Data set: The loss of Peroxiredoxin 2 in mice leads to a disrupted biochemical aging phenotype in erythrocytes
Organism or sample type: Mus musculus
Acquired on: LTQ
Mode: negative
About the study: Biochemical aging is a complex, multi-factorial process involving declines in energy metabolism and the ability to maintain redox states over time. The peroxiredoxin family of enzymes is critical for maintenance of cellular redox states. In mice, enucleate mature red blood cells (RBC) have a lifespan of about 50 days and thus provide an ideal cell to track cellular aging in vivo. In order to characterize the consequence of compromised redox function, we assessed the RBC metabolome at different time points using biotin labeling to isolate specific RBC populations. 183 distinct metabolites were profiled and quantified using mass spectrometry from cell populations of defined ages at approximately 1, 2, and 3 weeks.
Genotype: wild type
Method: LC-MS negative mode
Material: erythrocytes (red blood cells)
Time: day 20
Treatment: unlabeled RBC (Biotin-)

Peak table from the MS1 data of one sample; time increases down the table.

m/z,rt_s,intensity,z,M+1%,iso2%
350.5,286,2.8e3,-,-,-
503.5,286,1.7e3,-,-,-
488.5,286,1.7e3,-,-,-
479.8,286,1.5e3,-,-,-
404.3,286,1.5e3,-,-,-
663.4,286,1.5e3,-,-,-
443.2,286,1.4e3,-,-,-
673.3,286,1.3e3,-,-,-
464.6,286,1.3e3,-,-,-
540.4,286,2.3e3,-,-,-
456.2,286,2.1e3,-,-,-
446.5,286,1.8e3,-,-,-
430.1,286,1.7e3,-,-,-
548.5,286,1.6e3,-,-,-
452.3,286,1.6e3,-,-,-
601.2,286,1.5e3,-,-,-
308.3,286,1.5e3,-,-,-
498.6,286,1.4e3,-,-,-
337.1,286,1.3e3,-,-,-
308.8,287,3.1e3,-,-,-
460.6,287,2.9e3,-,-,-
490.6,287,2.4e3,1,42,-
404.9,287,2.2e3,-,-,-
667.4,287,1.5e3,-,-,-
447.7,287,1.5e3,-,-,-
414.6,287,2.1e3,-,-,-
399.6,287,2.0e3,-,-,-
415.7,287,1.5e3,-,-,-
820.2,287,1.5e3,-,-,-
409.5,287,1.3e3,-,-,-
426.2,288,6.2e3,-,-,-
252.2,288,3.4e3,-,-,-
412.9,288,2.4e3,-,-,-
324.8,288,2.4e3,-,-,-
575.0,288,2.0e3,-,-,-
388.3,288,1.5e3,-,-,-
560.5,288,1.5e3,-,-,-
447.3,288,1.4e3,-,-,-
718.4,288,1.4e3,-,-,-
424.2,288,1.1e4,-,-,-
364.2,288,5.3e3,-,-,-
476.4,288,1.9e3,-,-,-
287.2,288,1.9e3,-,-,-
288.6,288,1.7e3,-,-,-
485.6,288,1.6e3,-,-,-
272.2,288,1.6e3,-,-,-
432.2,288,1.4e3,-,-,-
395.6,288,1.4e3,-,-,-
353.6,288,1.4e3,-,-,-
486.6,288,1.4e3,-,-,-
312.5,289,9.3e3,-,-,-
454.3,289,2.4e3,-,-,-
221.2,289,2.4e3,-,-,-
444.9,289,2.3e3,-,-,-
403.9,289,1.7e3,-,-,-
456.9,289,1.6e3,-,-,-
505.8,289,1.4e3,-,-,-
822.2,289,1.3e3,-,-,-
379.9,289,5.7e3,-,-,-
382.0,289,3.6e3,-,-,-
441.6,289,3.5e3,-,-,-
443.7,289,2.6e3,-,-,-
558.0,289,2.6e3,-,-,-
405.2,289,1.7e3,-,-,-
612.7,289,1.6e3,-,-,-
423.0,289,1.6e3,-,-,-
585.2,289,1.5e3,-,-,-
635.3,289,1.5e3,-,-,-
576.9,289,1.4e3,-,-,-
298.4,289,4.9e3,-,-,-
381.2,289,3.7e3,-,-,-
442.8,289,3.2e3,-,-,-
357.7,289,2.3e3,-,-,-
573.9,289,1.7e3,-,-,-
670.5,289,1.3e3,-,-,-
264.4,290,3.8e3,-,-,-
416.5,290,2.8e3,-,-,-
448.8,290,1.9e3,-,-,-
489.4,290,1.9e3,-,-,-
470.8,290,1.8e3,-,-,-
606.7,290,1.7e3,-,-,-
696.4,290,1.5e3,-,-,-
405.7,290,1.5e3,-,-,-
859.1,290,1.4e3,-,-,-
644.0,290,1.4e3,-,-,-
299.2,290,1.5e4,1,22,23
234.1,290,3.7e3,-,-,-
396.5,290,2.7e3,-,-,-
407.9,290,2.3e3,-,-,-
479.3,290,2.1e3,-,-,-
248.2,290,1.8e3,-,-,-
352.5,290,1.8e3,-,-,-
334.6,291,7.7e3,1,25,-
266.4,291,5.4e3,-,-,-
394.8,291,2.3e3,-,-,-
468.5,291,2.1e3,-,-,-
432.6,291,1.9e3,-,-,-
431.6,291,1.7e3,-,-,-
453.3,291,1.6e3,-,-,-
580.5,291,1.5e3,-,-,-
